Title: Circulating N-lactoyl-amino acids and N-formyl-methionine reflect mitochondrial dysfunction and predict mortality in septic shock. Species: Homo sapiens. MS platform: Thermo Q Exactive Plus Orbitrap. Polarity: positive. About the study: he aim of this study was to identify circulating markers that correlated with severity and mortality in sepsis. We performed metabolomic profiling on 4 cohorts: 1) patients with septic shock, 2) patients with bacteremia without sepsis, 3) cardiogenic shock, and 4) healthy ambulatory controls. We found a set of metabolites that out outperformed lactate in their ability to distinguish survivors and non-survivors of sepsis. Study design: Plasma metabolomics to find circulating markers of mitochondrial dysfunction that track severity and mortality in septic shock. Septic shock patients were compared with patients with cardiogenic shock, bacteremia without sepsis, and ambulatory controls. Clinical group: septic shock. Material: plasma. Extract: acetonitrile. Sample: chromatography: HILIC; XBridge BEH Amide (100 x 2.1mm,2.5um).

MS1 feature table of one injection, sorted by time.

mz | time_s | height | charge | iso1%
98.060 | 123 | 1.8e5 | - | -
168.123 | 123 | 1.7e5 | - | -
181.105 | 123 | 1.1e5 | - | -
151.096 | 125 | 7.6e5 | 1 | 7
143.118 | 125 | 6.2e5 | - | -
223.084 | 125 | 2.2e5 | - | -
199.108 | 125 | 9.8e4 | - | -
101.071 | 125 | 9.1e4 | - | -
310.118 | 125 | 8.2e4 | - | -
464.181 | 125 | 7.0e4 | - | -
207.110 | 126 | 1.1e6 | 1 | 10
186.126 | 126 | 2.9e5 | - | -
226.180 | 126 | 2.2e5 | - | -
167.118 | 126 | 1.1e5 | - | -
212.118 | 126 | 1.0e5 | - | -
351.155 | 126 | 8.4e4 | - | -
303.170 | 127 | 1.1e6 | 1 | 22
244.191 | 127 | 1.7e5 | - | -
479.275 | 127 | 1.1e5 | - | -
126.066 | 127 | 8.4e4 | - | -
530.403 | 128 | 9.4e5 | 1 | 21
357.235 | 128 | 2.4e5 | 2 | 45
173.128 | 128 | 2.1e5 | - | -
568.339 | 128 | 8.1e4 | - | -
348.722 | 128 | 7.3e4 | - | -
370.735 | 128 | 7.2e4 | - | -
195.113 | 129 | 1.0e6 | 1 | 12
393.131 | 129 | 4.5e5 | - | -
401.261 | 129 | 3.7e5 | - | -
544.339 | 129 | 3.5e5 | - | -
194.066 | 129 | 2.2e5 | - | -
366.264 | 129 | 2.0e5 | 1 | 26
303.134 | 129 | 1.8e5 | - | -
608.384 | 129 | 1.8e5 | 1 | 33
696.437 | 129 | 1.8e5 | 1 | 37
652.410 | 129 | 1.7e5 | 1 | 30
470.332 | 129 | 1.5e5 | - | -
378.160 | 129 | 1.3e5 | - | -
200.128 | 129 | 1.2e5 | - | -
621.291 | 129 | 1.0e5 | - | -
877.803 | 129 | 9.8e4 | - | -
600.281 | 129 | 8.6e4 | - | -
188.103 | 129 | 8.0e4 | - | -
506.192 | 129 | 7.9e4 | - | -
179.143 | 129 | 7.3e4 | - | -
504.176 | 129 | 7.1e4 | - | -
743.291 | 129 | 7.0e4 | - | -
465.357 | 129 | 6.9e4 | - | -
415.113 | 129 | 6.4e4 | - | -
333.144 | 130 | 9.5e5 | 1 | 23
261.065 | 130 | 5.9e5 | 1 | 9
116.071 | 130 | 4.3e5 | - | -
330.263 | 130 | 4.1e5 | 1 | 22
379.248 | 130 | 3.5e5 | 2 | 38
240.159 | 130 | 3.4e5 | 1 | 13
75.055 | 130 | 2.7e5 | - | -
478.197 | 130 | 2.1e5 | 1 | 38
445.789 | 130 | 1.8e5 | - | -
105.070 | 130 | 1.3e5 | - | -
740.463 | 130 | 1.3e5 | 1 | 45
784.489 | 130 | 1.3e5 | - | -
156.077 | 130 | 1.2e5 | - | -
486.196 | 130 | 1.0e5 | - | -
546.354 | 130 | 8.6e4 | - | -
428.038 | 130 | 8.4e4 | - | -
370.186 | 130 | 7.6e4 | - | -
410.289 | 130 | 6.7e4 | - | -
344.279 | 132 | 1.2e6 | 1 | 25
340.248 | 132 | 7.1e5 | 1 | 22
229.154 | 132 | 6.4e5 | 1 | 13
134.060 | 132 | 2.3e5 | - | -
399.138 | 132 | 2.2e5 | - | -
87.044 | 132 | 1.5e5 | - | -
123.047 | 132 | 1.2e5 | - | -
472.363 | 132 | 1.1e5 | - | -
226.082 | 132 | 9.0e4 | - | -
828.515 | 132 | 8.9e4 | - | -
514.358 | 132 | 8.6e4 | - | -
250.093 | 132 | 8.4e4 | - | -
274.118 | 132 | 7.8e4 | - | -
304.230 | 132 | 7.2e4 | - | -
903.818 | 132 | 7.1e4 | - | -
316.265 | 132 | 6.4e4 | - | -
524.371 | 133 | 1.3e6 | 1 | 34
520.339 | 133 | 1.1e6 | 1 | 30
167.073 | 133 | 9.5e5 | 1 | 7
597.287 | 133 | 7.8e5 | 1 | 32
86.060 | 133 | 6.6e5 | - | -
377.157 | 133 | 5.5e5 | - | -
302.215 | 133 | 4.8e5 | - | -
423.274 | 133 | 3.7e5 | 2 | 43
153.072 | 133 | 3.3e5 | - | -
467.301 | 133 | 3.2e5 | 2 | 58
153.059 | 133 | 3.2e5 | - | -
153.071 | 133 | 2.9e5 | - | -
494.323 | 133 | 2.2e5 | 1 | 31
480.308 | 133 | 1.9e5 | 1 | 30
533.340 | 133 | 1.6e5 | - | -
414.321 | 133 | 1.5e5 | - | -
401.763 | 133 | 1.5e5 | - | -
337.175 | 133 | 1.4e5 | - | -
355.263 | 133 | 1.4e5 | - | -
637.286 | 133 | 1.3e5 | 1 | 42
511.829 | 133 | 1.1e5 | - | -
153.057 | 133 | 1.1e5 | - | -
504.275 | 133 | 9.1e4 | - | -
491.152 | 133 | 9.1e4 | - | -
205.122 | 133 | 8.4e4 | - | -
394.134 | 133 | 8.3e4 | - | -
135.047 | 133 | 7.2e4 | - | -
599.249 | 133 | 7.1e4 | - | -
244.052 | 133 | 7.1e4 | - | -
313.154 | 133 | 6.8e4 | - | -
508.376 | 133 | 6.7e4 | - | -
299.196 | 133 | 6.7e4 | - | -
219.138 | 133 | 6.7e4 | - | -
391.136 | 133 | 6.5e4 | - | -
393.151 | 134 | 1.1e6 | 1 | 21
328.248 | 134 | 9.3e5 | 1 | 19
217.097 | 134 | 8.3e5 | 1 | 16
658.286 | 134 | 4.5e5 | 1 | 38
154.063 | 134 | 3.2e5 | - | -
482.323 | 134 | 2.7e5 | 1 | 34
489.314 | 134 | 2.6e5 | - | -
335.160 | 134 | 2.2e5 | 1 | 20
412.305 | 134 | 1.7e5 | - | -
462.202 | 134 | 1.7e5 | 1 | 37
149.063 | 134 | 1.4e5 | - | -
317.149 | 134 | 1.4e5 | - | -
107.049 | 134 | 1.4e5 | - | -
561.306 | 134 | 1.3e5 | - | -
545.342 | 134 | 1.3e5 | - | -
85.028 | 134 | 1.2e5 | - | -
164.074 | 134 | 1.2e5 | - | -
276.199 | 134 | 1.1e5 | - | -
278.113 | 134 | 1.0e5 | - | -
526.292 | 134 | 1.0e5 | - | -
512.267 | 134 | 9.1e4 | - | -
510.355 | 134 | 8.3e4 | - | -
103.075 | 134 | 8.3e4 | - | -
531.310 | 134 | 7.9e4 | - | -
134.081 | 134 | 7.8e4 | - | -
471.197 | 134 | 7.7e4 | - | -
416.335 | 134 | 7.6e4 | - | -
445.288 | 135 | 3.2e5 | - | -
149.096 | 135 | 2.5e5 | - | -
154.086 | 135 | 2.1e5 | - | -
335.149 | 135 | 1.8e5 | - | -
518.320 | 135 | 1.4e5 | - | -
176.058 | 135 | 1.2e5 | - | -
484.363 | 135 | 1.1e5 | - | -
438.297 | 135 | 9.4e4 | - | -
482.360 | 135 | 8.8e4 | - | -
602.242 | 135 | 8.5e4 | - | -
115.050 | 135 | 7.5e4 | - | -
358.282 | 135 | 7.3e4 | - | -
130.159 | 138 | 4.8e5 | - | -
153.061 | 138 | 2.8e5 | - | -
127.087 | 138 | 1.9e5 | - | -
153.074 | 138 | 1.3e5 | - | -
555.855 | 138 | 6.6e4 | - | -
153.059 | 139 | 3.4e5 | - | -
486.122 | 139 | 2.2e5 | - | -
392.315 | 139 | 1.7e5 | - | -
211.108 | 139 | 1.4e5 | - | -
162.091 | 139 | 1.1e5 | - | -
224.066 | 139 | 1.0e5 | - | -
339.133 | 139 | 8.2e4 | - | -
153.003 | 139 | 7.3e4 | - | -
418.322 | 139 | 6.5e4 | - | -
241.093 | 140 | 6.0e5 | - | -
183.113 | 140 | 5.9e5 | 1 | 9
371.170 | 140 | 5.4e5 | 1 | 20
353.159 | 140 | 3.8e5 | - | -
173.078 | 140 | 2.6e5 | - | -
450.051 | 140 | 2.2e5 | 1 | 20
108.044 | 140 | 2.2e5 | - | -
511.327 | 140 | 2.1e5 | 1 | 19
176.070 | 140 | 2.1e5 | - | -
357.278 | 140 | 2.1e5 | - | -
94.065 | 140 | 2.0e5 | - | -
446.290 | 140 | 1.6e5 | - | -
489.815 | 140 | 1.5e5 | - | -
135.080 | 140 | 1.5e5 | - | -
85.028 | 140 | 1.3e5 | - | -
268.190 | 140 | 1.3e5 | - | -
502.292 | 140 | 1.2e5 | - | -
285.181 | 140 | 8.0e4 | - | -
92.049 | 140 | 7.4e4 | - | -
257.157 | 140 | 6.9e4 | - | -
218.150 | 140 | 6.6e4 | - | -
160.097 | 141 | 2.6e5 | - | -
123.092 | 141 | 7.6e4 | - | -
259.177 | 141 | 6.9e4 | - | -
201.138 | 142 | 7.3e4 | - | -
175.048 | 143 | 1.1e6 | 1 | 7
151.061 | 143 | 5.7e5 | - | -
103.039 | 143 | 9.8e4 | - | -
194.081 | 145 | 5.4e5 | 1 | 10
177.112 | 145 | 2.5e5 | - | -
162.055 | 145 | 2.0e5 | - | -
148.097 | 145 | 1.6e5 | - | -
148.076 | 145 | 8.2e4 | - | -
354.163 | 145 | 7.4e4 | - | -
338.232 | 146 | 5.1e5 | 1 | 22
274.183 | 146 | 4.7e5 | 1 | 17
137.046 | 146 | 4.2e5 | - | -
251.077 | 146 | 3.7e5 | 1 | 11
409.125 | 146 | 2.1e5 | - | -
454.292 | 146 | 2.1e5 | 1 | 23
238.107 | 146 | 2.0e5 | - | -
448.305 | 146 | 1.9e5 | - | -
195.138 | 146 | 1.7e5 | - | -
199.094 | 146 | 1.4e5 | - | -
460.341 | 146 | 1.4e5 | 1 | 38
386.180 | 146 | 1.3e5 | 1 | 19
273.059 | 146 | 1.0e5 | - | -
112.050 | 146 | 1.0e5 | - | -
147.076 | 146 | 9.9e4 | - | -
104.992 | 146 | 9.4e4 | - | -
328.186 | 146 | 8.9e4 | - | -
157.097 | 146 | 8.0e4 | - | -
168.113 | 146 | 6.7e4 | - | -
277.118 | 147 | 1.8e5 | - | -
129.066 | 147 | 1.7e5 | - | -
109.032 | 147 | 1.6e5 | - | -
478.292 | 147 | 1.4e5 | - | -
555.353 | 147 | 1.3e5 | - | -
128.071 | 147 | 1.1e5 | - | -
533.842 | 147 | 8.6e4 | - | -
131.049 | 147 | 8.4e4 | - | -
145.097 | 148 | 3.2e5 | - | -
599.379 | 148 | 1.0e5 | 2 | 55
577.366 | 150 | 8.4e4 | - | -
314.252 | 151 | 8.3e4 | - | -
167.079 | 153 | 5.4e5 | 1 | 6
184.108 | 153 | 2.1e5 | - | -
208.097 | 153 | 8.0e4 | - | -
388.305 | 154 | 2.1e5 | 1 | 26
96.044 | 154 | 1.3e5 | - | -
649.371 | 154 | 6.4e4 | 1 | 41
386.290 | 156 | 6.0e5 | 1 | 26
336.216 | 156 | 3.5e5 | - | -
158.092 | 156 | 3.2e5 | - | -
118.065 | 156 | 2.5e5 | - | -
593.333 | 156 | 1.3e5 | 1 | 38
414.053 | 156 | 1.1e5 | - | -
102.066 | 157 | 1.1e6 | 1 | 5
384.274 | 157 | 5.0e5 | 1 | 24
122.069 | 157 | 1.4e5 | - | -
188.014 | 157 | 1.0e5 | - | -
234.043 | 157 | 9.3e4 | - | -
150.058 | 158 | 1.3e6 | - | -
488.277 | 158 | 7.7e5 | 1 | 30
613.299 | 158 | 3.1e5 | 1 | 36
508.374 | 158 | 2.0e5 | 1 | 31
516.298 | 158 | 1.9e5 | - | -
510.353 | 158 | 1.8e5 | 1 | 32
382.258 | 158 | 1.4e5 | - | -
90.037 | 158 | 1.2e5 | - | -
132.048 | 158 | 1.1e5 | - | -
113.071 | 158 | 1.0e5 | - | -
615.315 | 158 | 1.0e5 | 1 | 37
307.140 | 158 | 6.8e4 | - | -
375.152 | 158 | 6.8e4 | - | -
305.160 | 159 | 5.3e5 | 1 | 18
330.227 | 159 | 4.3e5 | 1 | 20
85.028 | 159 | 2.0e5 | - | -
117.057 | 159 | 1.5e5 | - | -
152.054 | 159 | 7.3e4 | - | -
196.083 | 160 | 8.6e4 | - | -
537.171 | 162 | 2.2e5 | - | -
326.196 | 162 | 1.9e5 | - | -
740.385 | 162 | 1.3e5 | - | -
180.088 | 162 | 9.8e4 | - | -
269.105 | 162 | 8.2e4 | - | -
538.280 | 162 | 8.0e4 | - | -
282.119 | 162 | 7.3e4 | - | -
337.220 | 162 | 7.1e4 | - | -
300.217 | 163 | 1.1e6 | 1 | 17
167.093 | 163 | 8.4e5 | 1 | 9
493.207 | 163 | 7.4e5 | 1 | 28
248.105 | 163 | 5.0e5 | - | -
248.168 | 163 | 4.3e5 | 1 | 13
211.119 | 163 | 3.2e5 | - | -
302.162 | 163 | 2.7e5 | - | -
146.060 | 163 | 2.6e5 | - | -
361.277 | 163 | 1.4e5 | - | -
900.638 | 163 | 1.2e5 | 1 | 38
504.821 | 163 | 9.5e4 | - | -
480.277 | 163 | 9.4e4 | - | -
263.103 | 163 | 9.4e4 | - | -
470.287 | 163 | 8.2e4 | - | -
464.299 | 163 | 7.6e4 | - | -
412.284 | 163 | 7.6e4 | - | -
493.984 | 163 | 6.6e4 | - | -
188.090 | 163 | 6.3e4 | - | -
303.170 | 164 | 6.2e5 | - | -
533.325 | 164 | 6.1e5 | 1 | 36
116.071 | 164 | 4.8e5 | - | -
312.207 | 164 | 3.1e5 | 1 | 11
85.028 | 164 | 2.6e5 | - | -
468.351 | 164 | 2.2e5 | - | -
117.057 | 164 | 2.0e5 | - | -
301.154 | 164 | 1.5e5 | - | -
288.200 | 164 | 1.4e5 | - | -
523.335 | 164 | 1.3e5 | - | -
482.306 | 164 | 1.3e5 | 2 | 63
357.246 | 164 | 1.0e5 | - | -
245.096 | 164 | 1.0e5 | - | -
291.252 | 164 | 9.8e4 | - | -
134.081 | 164 | 8.5e4 | - | -
318.210 | 164 | 6.6e4 | - | -
142.061 | 165 | 6.6e5 | - | -
591.317 | 165 | 3.9e5 | 1 | 50
267.077 | 165 | 1.8e5 | - | -
288.203 | 165 | 1.4e5 | - | -
310.186 | 165 | 1.1e5 | - | -
537.676 | 165 | 1.0e5 | 3 | 61
508.325 | 165 | 8.3e4 | 3 | 117
731.959 | 165 | 7.1e4 | - | -
687.431 | 165 | 6.3e4 | - | -
313.152 | 166 | 1.6e5 | - | -
310.182 | 166 | 1.2e5 | - | -
116.107 | 166 | 9.8e4 | - | -
478.974 | 166 | 8.9e4 | 3 | 64
593.876 | 166 | 6.7e4 | - | -
504.319 | 167 | 2.0e5 | - | -
498.288 | 167 | 1.3e5 | - | -
553.145 | 167 | 8.6e4 | - | -
698.427 | 167 | 7.6e4 | - | -
211.086 | 167 | 6.5e4 | - | -
137.071 | 169 | 1.1e6 | - | -
235.119 | 169 | 1.0e6 | 1 | 12
202.105 | 169 | 7.5e5 | - | -
570.358 | 169 | 5.3e5 | 1 | 28
548.345 | 169 | 4.1e5 | 2 | 62
206.100 | 169 | 4.1e5 | - | -
132.081 | 169 | 3.5e5 | - | -
526.332 | 169 | 3.0e5 | 2 | 58
85.028 | 169 | 2.8e5 | - | -
293.242 | 169 | 2.1e5 | - | -
294.150 | 169 | 1.6e5 | - | -
212.103 | 169 | 1.4e5 | - | -
231.141 | 169 | 1.1e5 | - | -
493.650 | 169 | 1.0e5 | - | -
346.240 | 169 | 9.8e4 | - | -
167.073 | 169 | 8.6e4 | - | -
229.143 | 169 | 8.5e4 | - | -
430.945 | 169 | 7.9e4 | - | -
245.129 | 170 | 7.2e4 | - | -
247.238 | 170 | 7.1e4 | - | -
523.000 | 171 | 1.0e5 | - | -
247.087 | 171 | 9.7e4 | - | -
166.086 | 171 | 7.7e4 | - | -
230.100 | 172 | 6.1e5 | - | -
636.899 | 172 | 4.1e5 | - | -
570.860 | 172 | 3.9e5 | 2 | 39
287.062 | 172 | 2.6e5 | - | -
245.092 | 172 | 2.1e5 | - | -
262.143 | 172 | 1.5e5 | - | -
552.351 | 172 | 7.4e4 | 3 | 102
538.175 | 172 | 7.0e4 | - | -
430.294 | 172 | 6.9e4 | - | -
741.387 | 172 | 6.7e4 | - | -
293.147 | 173 | 1.2e6 | - | -
592.371 | 173 | 7.4e5 | 2 | 57
696.421 | 173 | 7.2e5 | 1 | 39
360.274 | 173 | 6.2e5 | - | -
473.306 | 173 | 6.1e5 | - | -
247.094 | 173 | 4.7e5 | - | -
187.086 | 173 | 3.4e5 | - | -
140.082 | 173 | 2.8e5 | - | -
921.617 | 173 | 2.7e5 | 1 | 60
309.121 | 173 | 2.2e5 | 1 | 20
131.068 | 173 | 2.2e5 | - | -
430.276 | 173 | 2.2e5 | 3 | 61
899.634 | 173 | 2.0e5 | - | -
639.363 | 173 | 1.9e5 | 1 | 39
247.125 | 173 | 1.6e5 | - | -
105.066 | 173 | 1.3e5 | - | -
292.165 | 173 | 1.2e5 | - | -
304.174 | 173 | 1.2e5 | - | -
567.027 | 173 | 1.0e5 | 3 | 72
230.081 | 173 | 8.4e4 | - | -
207.113 | 173 | 7.5e4 | - | -
753.470 | 173 | 7.1e4 | - | -
174.055 | 173 | 6.8e4 | - | -
205.086 | 173 | 6.6e4 | - | -
718.403 | 174 | 8.4e5 | 1 | 51
515.190 | 174 | 6.7e5 | 1 | 29
247.118 | 174 | 3.8e5 | - | -
186.051 | 174 | 1.9e5 | - | -
130.050 | 174 | 1.8e5 | - | -
183.074 | 174 | 1.5e5 | - | -
614.384 | 176 | 7.0e5 | 2 | 63
636.397 | 176 | 6.4e5 | 1 | 24
658.912 | 176 | 3.9e5 | 1 | 20
316.194 | 176 | 3.0e5 | 1 | 17
415.601 | 176 | 1.3e5 | 3 | 52
